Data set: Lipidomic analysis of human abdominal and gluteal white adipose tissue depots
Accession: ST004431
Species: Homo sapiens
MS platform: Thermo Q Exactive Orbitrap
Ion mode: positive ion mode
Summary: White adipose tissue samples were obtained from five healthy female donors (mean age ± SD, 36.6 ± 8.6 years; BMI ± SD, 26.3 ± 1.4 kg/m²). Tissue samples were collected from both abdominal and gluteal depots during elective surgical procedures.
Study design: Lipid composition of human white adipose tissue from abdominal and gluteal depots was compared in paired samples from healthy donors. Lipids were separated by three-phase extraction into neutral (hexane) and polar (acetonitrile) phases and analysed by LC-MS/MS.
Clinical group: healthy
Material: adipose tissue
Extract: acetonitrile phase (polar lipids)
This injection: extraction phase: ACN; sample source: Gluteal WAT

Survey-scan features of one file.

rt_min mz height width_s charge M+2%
8.48 258.2069 5.3e4 53 - -
8.48 369.2642 5.3e4 88 - -
8.52 782.4973 4.1e5 13 1 -
8.52 791.5293 2.2e5 16 - -
8.52 585.3596 1.1e5 13 - -
8.52 592.4615 8.7e4 11 - -
8.52 268.1994 7.4e4 195 - -
8.52 287.1492 6.1e4 37 - -
8.52 378.9011 5.2e4 51 - -
8.57 569.3859 4.7e5 16 1 -
8.57 978.8351 4.2e5 11 - -
8.57 971.7322 3.5e5 8 - -
8.57 564.4303 3.0e5 16 - -
8.57 999.7661 2.7e5 8 - -
8.57 304.1549 8.2e4 208 - -
8.57 575.5047 7.6e4 19 - -
8.57 389.5887 7.3e4 19 - -
8.57 836.5434 7.2e4 29 - -
8.57 642.5333 5.9e4 72 - -
8.61 481.2850 5.6e4 30 - -
8.61 257.0999 5.0e4 30 - -
8.65 856.5863 1.4e5 24 1 -
8.65 820.5098 8.2e4 21 - -
8.65 294.2409 5.8e4 22 - -
8.65 490.8706 5.6e4 27 - -
8.70 828.5525 3.7e5 19 1 -
8.70 788.5638 1.2e5 16 - -
8.70 490.3759 6.9e4 35 - -
8.70 261.0928 6.6e4 72 - -
8.70 317.1155 6.6e4 59 - -
8.70 644.4938 5.9e4 43 - -
8.70 494.3544 5.9e4 69 - -
8.70 281.2116 5.4e4 56 - -
8.75 792.5797 3.2e5 11 - -
8.75 494.5669 3.0e5 16 1 -
8.75 339.2898 2.5e5 22 - -
8.75 846.5241 1.5e5 19 - -
8.75 372.0667 7.8e4 200 - -
8.75 527.9056 6.8e4 46 - -
8.75 272.2225 6.6e4 38 - -
8.75 283.2270 6.1e4 40 - -
8.75 409.2723 5.8e4 56 - -
8.79 890.5763 3.8e5 11 - -
8.79 810.5293 3.7e5 13 1 -
8.79 808.5150 2.2e5 32 1 -
8.79 738.5084 2.0e5 11 - -
8.79 830.4937 1.2e5 32 - -
8.79 756.6122 6.3e4 11 - -
8.79 412.8539 5.6e4 56 - -
8.83 727.5772 1.6e5 19 1 -
8.83 698.5007 1.2e5 11 - -
8.83 651.8678 7.1e4 43 - -
8.83 683.6031 4.8e4 32 - -
8.88 742.5637 3.5e5 11 - -
8.88 439.8167 6.7e4 35 - -
8.88 289.2742 5.8e4 21 - -
8.88 325.2013 5.5e4 38 - -
8.88 476.3081 5.5e4 30 - -
8.93 481.4737 1.1e5 13 - -
8.93 629.5558 9.2e4 342 - -
8.93 702.8650 8.4e4 211 - -
8.93 641.8393 6.7e4 56 - -
8.93 511.3777 5.9e4 11 - -
8.97 802.5369 5.5e5 13 1 -
8.97 261.1118 7.9e4 206 - -
8.97 755.5430 5.9e4 16 - -
8.97 356.3892 5.6e4 43 - -
8.97 341.2690 5.2e4 22 - -
9.01 812.5452 2.5e5 37 - -
9.01 714.5079 2.4e5 13 - -
9.01 299.1108 1.5e5 363 - -
9.01 782.4944 8.0e4 16 - -
9.01 872.5406 6.9e4 24 - -
9.01 307.8573 6.1e4 40 - -
9.01 514.3768 5.8e4 83 - -
9.01 259.1908 5.6e4 27 - -
9.06 301.1416 6.0e5 240 1 -
9.06 692.5239 5.9e5 16 1 -
9.06 451.2312 2.0e5 158 - -
9.06 294.9395 1.6e5 307 - -
9.06 738.5442 1.4e5 19 - -
9.06 270.9782 1.1e5 280 - -
9.06 259.1330 8.9e4 222 - -
9.06 429.2612 6.9e4 144 - -
9.06 337.2357 6.3e4 61 - -
9.06 546.8325 6.1e4 29 - -
9.10 425.2157 1.7e5 221 - -
9.10 721.5864 1.3e5 11 - -
9.10 688.5273 1.3e5 35 - -
9.10 342.3738 6.8e4 211 - -
9.10 267.1595 5.8e4 16 - -
9.10 402.3583 4.7e4 21 - -
9.15 774.5278 2.1e5 11 - -
9.15 795.5736 1.9e5 30 - -
9.15 634.8774 1.3e5 238 - -
9.15 790.5386 1.1e5 19 - -
9.15 692.8362 7.5e4 61 - -
9.19 924.2713 5.7e5 11 1 -
9.19 335.1259 4.2e5 235 1 -
9.19 764.5249 2.6e5 21 1 -
9.19 624.8486 1.2e5 261 - -
9.19 422.8825 9.5e4 232 - -
9.19 337.2742 9.2e4 13 - -
9.19 349.0607 5.5e4 35 - -
9.19 558.8581 4.8e4 19 - -
9.24 738.5089 3.7e5 13 - -
9.24 385.1545 6.8e4 35 - -
9.28 880.5923 4.9e5 13 1 -
9.28 858.5272 3.6e5 11 1 -
9.32 786.6010 9.1e4 30 - -
9.37 714.5443 5.6e5 29 1 -
9.37 1024.6788 4.6e5 11 - -
9.37 740.5236 4.4e5 21 1 -
9.37 1067.5047 3.6e5 11 - -
9.37 794.5701 3.5e5 27 - -
9.37 715.5765 3.3e5 21 1 -
9.37 266.1730 2.9e5 19 - -
9.37 610.5779 2.8e5 13 - -
9.37 580.5788 2.5e5 13 - -
9.37 1016.5069 2.4e5 11 - -
9.37 955.7582 2.1e5 40 - -
9.37 341.3055 2.1e5 139 - -
9.37 449.3609 2.0e5 11 - -
9.37 989.4880 1.9e5 11 - -
9.37 719.5713 1.8e5 11 - -
9.37 331.0028 1.3e5 267 - -
9.37 858.6029 1.2e5 16 - -
9.37 314.1474 1.1e5 315 - -
9.37 371.3272 1.1e5 110 - -
9.37 281.1750 9.9e4 369 - -
9.37 257.0998 9.4e4 22 - -
9.37 796.6314 8.9e4 11 - -
9.37 530.4425 8.0e4 13 - -
9.37 370.1290 7.6e4 73 - -
9.37 719.4256 7.2e4 19 - -
9.37 448.3513 6.9e4 38 - -
9.37 341.2689 6.2e4 13 - -
9.41 640.5883 3.7e5 14 1 -
9.41 383.3160 3.4e5 14 - -
9.41 714.5081 2.4e5 14 1 -
9.41 559.4348 1.3e5 14 - -
9.41 328.0819 1.0e5 115 - -
9.41 940.6922 9.2e4 11 - -
9.41 681.9976 7.8e4 56 - -
9.41 273.1854 7.1e4 222 - -
9.41 551.5041 7.0e4 56 - -
9.41 315.2536 6.3e4 46 - -
9.46 558.4736 5.3e5 16 1 -
9.46 592.4584 5.0e5 14 - -
9.46 585.3564 3.1e5 11 - -
9.46 433.3680 2.1e5 16 - -
9.46 586.5053 1.2e5 11 - -
9.46 415.3577 1.2e5 14 - -
9.46 866.7810 9.3e4 208 - -
9.46 270.2149 8.1e4 363 - -
9.46 279.1807 6.7e4 225 - -
9.46 306.2432 6.6e4 203 - -
9.46 285.2985 6.2e4 30 - -
9.50 786.5427 5.1e5 24 1 -
9.50 806.4935 4.7e5 14 1 -
9.50 577.5200 2.6e5 16 1 -
9.50 828.4751 1.7e5 14 - -
9.50 876.8026 1.0e5 291 - -
9.50 787.6041 9.2e4 22 - -
9.55 590.5996 3.0e5 11 - -
9.55 717.5620 1.6e5 24 - -
9.55 306.8521 9.4e4 11 - -
9.55 369.8882 9.2e4 11 - -
9.55 270.2796 7.0e4 56 - -
9.60 856.5090 3.8e5 11 - -
9.60 860.5415 2.2e5 11 - -
9.60 878.4900 1.4e5 11 - -
9.64 445.3684 1.2e5 11 - -
9.64 613.5608 7.3e4 163 - -
9.73 854.4892 4.6e5 13 1 -
9.73 862.6259 4.0e5 11 1 -
9.73 814.5711 2.2e5 13 - -
9.73 774.5435 1.8e5 21 - -
9.73 293.1965 1.2e5 449 - -
9.73 319.2849 8.2e4 379 - -
9.78 846.5417 5.2e5 11 - -
9.78 898.5542 4.9e5 21 1 -
9.78 729.0547 4.5e5 11 - -
9.78 778.0627 3.3e5 11 - -
9.78 739.5970 3.0e5 11 - -
9.78 702.5408 2.4e5 29 - -
9.78 820.5843 2.3e5 32 - -
9.78 460.3643 2.0e5 1482 - -
9.78 862.5076 1.7e5 11 - -
9.78 298.2459 1.6e5 22 - -
9.78 779.0324 1.6e5 11 - -
9.78 584.5255 1.6e5 46 - -
9.78 790.0230 1.2e5 11 - -
9.82 861.5319 5.4e5 13 - -
9.82 769.0529 5.3e5 11 - -
9.82 889.5290 5.2e5 16 - -
9.82 940.5261 3.8e5 13 - -
9.82 603.5358 3.6e5 13 - -
9.82 845.5059 2.0e5 11 - -
9.82 863.5122 1.9e5 13 - -
9.82 727.0382 1.8e5 11 - -
9.82 771.6191 1.8e5 16 - -
9.82 828.6162 1.6e5 13 - -
9.82 255.2323 1.3e5 355 - -
9.82 291.2535 1.1e5 382 - -
9.82 1120.7559 1.0e5 13 - -
9.82 255.1596 9.7e4 412 - -
9.82 300.2025 9.2e4 280 - -
9.86 778.5724 5.1e5 21 - -
9.86 906.6071 5.0e5 11 - -
9.86 510.4890 4.7e5 8 - -
9.86 856.5821 3.1e5 24 - -
9.86 812.4927 1.9e5 11 1 -
9.86 285.2427 1.3e5 43 - -
9.86 848.7714 1.2e5 200 - -
9.86 823.7584 1.2e5 48 - -
9.86 268.1990 1.0e5 32 - -
9.91 385.3467 5.3e5 11 1 -
9.91 755.0692 1.8e5 16 - -
9.91 252.1890 1.4e5 54 - -
9.91 389.2545 1.4e5 54 - -
9.95 891.5457 5.8e5 19 1 -
9.95 942.5430 3.3e5 35 - -
9.95 796.0713 3.0e5 13 - -
9.95 770.5982 1.8e5 24 - -
9.95 277.2164 1.4e5 24 - -
9.95 469.3935 1.2e5 83 - -
10.00 742.0628 2.7e5 21 - -
10.00 1132.3367 2.6e5 11 - -
10.00 757.0543 2.4e5 24 - -
10.00 376.3064 1.8e5 238 - -
10.00 843.5255 1.8e5 21 - -
10.00 446.3483 9.3e4 86 - -
10.04 1159.3344 6.2e5 11 2 -
10.04 759.6651 5.2e5 11 - -
10.04 710.5143 4.9e5 11 - -
10.04 771.0660 4.9e5 13 - -
10.04 1148.8411 4.1e5 11 - -
10.04 878.5208 3.6e5 19 - -
10.04 828.0549 2.4e5 13 - -
10.04 1052.5008 2.2e5 16 - -
10.04 373.2951 1.2e5 54 - -
10.04 461.3646 1.1e5 13 - -
10.04 932.5053 1.0e5 13 - -
10.09 780.4922 5.6e5 13 - -
10.09 984.5138 5.1e5 16 1 -
10.09 784.4868 4.7e5 19 - -
10.09 789.0408 3.3e5 13 - -
10.09 900.5048 3.0e5 19 1 -
10.09 858.5220 2.6e5 11 - -
10.09 906.4988 1.7e5 19 - -
10.09 933.5184 1.5e5 16 - -
10.09 281.1746 1.1e5 48 - -
10.13 776.5439 5.8e5 19 1 -
10.13 670.5626 9.4e4 118 - -
10.18 757.5947 1.6e5 16 - -
10.18 425.2151 1.5e5 64 - -
10.18 637.3059 1.4e5 32 - -
10.22 736.5308 2.4e5 37 - -
10.22 300.8957 1.9e5 35 - -
10.22 955.7591 1.6e5 110 - -
10.22 291.2533 1.2e5 78 - -
10.22 553.3903 1.0e5 16 - -
10.22 415.2728 9.7e4 27 - -
10.27 730.5737 6.0e5 24 - -
10.27 906.6073 4.0e5 11 - -
10.27 519.4393 1.6e5 35 - -
10.27 294.9392 1.3e5 32 - -
10.27 537.3562 1.2e5 24 - -
10.31 469.3295 1.3e5 62 - -
10.31 773.5498 9.0e4 13 - -
10.36 798.0645 4.0e5 13 1 -
10.36 780.0918 3.6e5 11 - -
10.36 686.5136 3.4e5 11 - -
10.36 822.5990 3.3e5 30 1 -
10.36 882.5596 3.1e5 16 - -
10.36 760.4884 2.9e5 11 - -
10.36 785.0551 2.8e5 11 - -
10.36 531.4873 2.7e5 13 - -
10.36 785.6641 2.4e5 19 - -
10.36 804.5890 2.0e5 37 - -
10.36 784.6820 1.8e5 19 - -
10.36 900.5671 1.3e5 19 - -
10.36 615.9572 1.2e5 13 - -
10.36 483.4089 1.1e5 35 - -
10.40 860.5713 5.6e5 13 1 -
10.40 776.0983 5.2e5 11 - -
10.40 911.5693 4.3e5 16 1 -
10.40 584.5254 1.2e5 16 - -
10.40 362.2903 1.2e5 21 - -
10.40 637.9708 1.2e5 13 - -
10.40 267.1722 1.0e5 19 - -
10.40 488.3591 9.8e4 24 - -
10.45 968.7233 3.6e5 30 1 -
10.45 862.5567 3.0e5 11 - -
10.45 751.6030 2.6e5 16 - -
10.45 924.5304 2.4e5 11 - -
10.45 942.7075 2.2e5 27 - -
10.45 892.7944 1.1e5 24 - -
10.45 571.4615 9.3e4 27 - -
10.49 818.5683 4.0e5 13 1 -
10.49 802.5591 2.6e5 11 - -
10.49 447.9044 1.8e5 27 - -
10.49 876.8021 1.5e5 53 - -
10.49 488.8730 1.4e5 24 - -
10.49 379.9169 1.2e5 32 - -
10.49 294.2408 1.2e5 29 - -
10.49 848.7711 1.2e5 27 - -
10.49 368.8832 1.0e5 27 - -
10.49 956.7595 1.0e5 54 - -
10.54 369.3520 5.8e5 11 - -
10.54 473.3998 5.2e5 16 1 -
10.54 518.4575 4.9e5 13 1 -
10.54 994.7385 4.5e5 21 1 -
10.54 430.9145 3.8e5 35 - -
10.54 498.9019 2.2e5 35 - -
10.54 358.2015 1.8e5 35 - -
10.54 522.3855 1.6e5 40 - -
10.54 299.1104 1.4e5 35 - -
10.54 566.8893 1.2e5 30 - -
10.54 343.1317 1.1e5 46 - -
10.54 336.3111 1.1e5 13 - -
10.54 454.2926 1.0e5 30 - -
10.54 531.4420 1.0e5 19 - -
10.54 1018.7381 1.0e5 19 - -
10.58 780.6323 6.2e5 16 1 -
10.58 524.5049 3.4e5 11 - -
10.58 739.5749 3.3e5 21 - -
10.58 420.8855 2.0e5 38 - -
10.58 884.5748 2.0e5 11 - -
10.58 352.8979 1.7e5 32 - -
10.58 416.3738 1.6e5 56 - -
10.58 352.2464 1.6e5 32 - -
10.58 682.5994 1.5e5 305 - -
10.58 363.2280 1.2e5 45 - -
10.58 313.3659 1.1e5 40 - -
10.58 544.4220 9.0e4 38 - -
10.63 385.2099 1.1e5 21 - -
10.67 858.5604 5.7e5 16 1 -
10.67 862.4923 2.2e5 11 - -
10.67 850.5364 2.0e5 19 - -
10.67 842.6017 1.3e5 13 - -
10.67 516.3923 1.3e5 486 - -
10.71 768.6640 4.4e5 21 1 -
10.71 638.6107 3.5e5 16 - -
10.71 762.5454 2.9e5 11 1 -
10.71 900.5315 2.6e5 19 - -
10.71 765.0581 2.5e5 11 - -
10.71 714.5380 2.2e5 27 - -
10.71 786.0627 2.0e5 19 - -
10.71 266.1730 1.9e5 195 - -
10.71 576.4970 1.6e5 11 - -
10.71 642.5319 1.4e5 40 - -
10.71 731.5452 1.4e5 19 - -
10.71 274.2743 1.2e5 35 - -
10.76 836.4795 5.6e5 13 1 -
10.76 600.5208 5.5e5 29 - -
10.76 605.5509 5.0e5 13 1 -
10.76 721.5075 4.9e5 11 - -
10.76 502.2941 3.6e5 11 - -
10.76 753.4239 3.2e5 11 - -
10.76 904.4661 2.7e5 13 - -
10.76 383.3161 2.2e5 19 - -
10.76 390.3219 2.0e5 37 - -
10.76 588.4683 1.8e5 21 - -
10.76 563.4677 1.7e5 11 - -
10.76 862.6317 1.6e5 30 - -
10.76 870.7553 1.5e5 29 - -
10.76 659.4834 1.3e5 24 - -
10.76 252.1890 1.2e5 35 - -
10.76 950.8009 1.2e5 32 - -
10.76 528.4993 1.1e5 38 - -
10.76 613.5591 1.1e5 59 - -
10.76 257.1902 1.0e5 27 - -
10.80 731.4938 6.0e5 11 1 -
10.80 663.5018 5.9e5 11 - -
10.80 802.5739 5.8e5 16 1 -
10.80 856.5074 4.0e5 13 1 -
10.80 593.4190 3.6e5 21 1 -
10.80 343.2959 3.5e5 395 - -
10.80 668.6193 3.3e5 16 - -
10.80 853.4687 1.8e5 16 - -
10.80 826.4506 1.8e5 13 - -
10.80 268.2122 1.3e5 30 - -
10.80 371.3272 1.0e5 40 - -
10.80 698.5935 9.3e4 32 - -
10.85 722.5282 6.0e5 11 - -
10.85 561.4501 3.5e5 24 - -
10.85 608.6110 2.6e5 13 - -
10.85 924.4948 1.8e5 11 - -
10.85 344.2283 1.4e5 24 - -
10.85 270.2147 1.1e5 24 - -
10.85 300.2019 9.3e4 19 - -
10.89 533.4553 2.2e5 35 - -
10.89 547.4727 2.0e5 11 - -
10.89 806.6060 1.4e5 35 - -
10.94 587.4656 4.4e5 24 - -
10.94 582.5108 2.2e5 27 - -
10.94 498.9021 1.6e5 13 - -
10.94 550.4177 1.5e5 30 - -
